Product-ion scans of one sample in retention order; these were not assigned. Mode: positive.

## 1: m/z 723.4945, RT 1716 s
# mz;RelativeIntensity
120.9637;0.15
184.0703;0.52
185.0739;0.05
603.5350;0.44
625.5172;1.00
723.4955;0.41

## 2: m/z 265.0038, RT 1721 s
# mz;RelativeIntensity
223.9767;0.03
237.9922;0.04
241.9877;0.10
256.0033;0.85
265.0036;1.00

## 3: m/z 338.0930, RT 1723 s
# mz;RelativeIntensity
51.8956;0.05
57.9682;0.05
74.0972;1.00
83.0499;0.05
184.0740;0.08
296.8338;0.07

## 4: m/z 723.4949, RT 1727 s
# mz;RelativeIntensity
120.9665;0.11
184.0735;1.00
185.0772;0.10
603.5350;0.28
625.5172;0.64
723.4982;0.23

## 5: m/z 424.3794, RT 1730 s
# mz;RelativeIntensity
60.0453;0.06
184.0740;0.32
186.1497;0.07
239.1502;0.21
252.2691;0.08
262.2527;0.05
280.2639;1.00
406.3665;0.17
424.3812;0.16

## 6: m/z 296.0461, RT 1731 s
# mz;RelativeIntensity
74.9194;0.49
176.2005;0.54
224.0088;0.75
256.0026;1.00

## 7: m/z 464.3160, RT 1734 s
# mz;RelativeIntensity
70.9564;0.80
184.0736;1.00
264.2688;0.22
348.3263;0.45
361.0278;0.34
366.3381;0.24
431.0862;0.45
446.3070;0.21

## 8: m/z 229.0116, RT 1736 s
# mz;RelativeIntensity
70.9706;0.41
74.6254;0.03
86.5263;0.03
119.1915;0.03
223.2928;0.03
229.0113;1.00

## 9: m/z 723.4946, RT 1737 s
# mz;RelativeIntensity
120.9665;0.07
184.0735;1.00
185.0770;0.08
603.5357;0.14
625.5171;0.34
723.4976;0.14

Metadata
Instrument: Q Exactive
Preparation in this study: Mouse whole brain chloroform lipid extract diluted 3x; reverse phase LC, Q Exactive, positive electrospray, MS/MS with inclusion list at several collision energies.
Run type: standard
Material: lipid standard mix
Method: reverse phase LC, Q Exactive, positive mode
Title: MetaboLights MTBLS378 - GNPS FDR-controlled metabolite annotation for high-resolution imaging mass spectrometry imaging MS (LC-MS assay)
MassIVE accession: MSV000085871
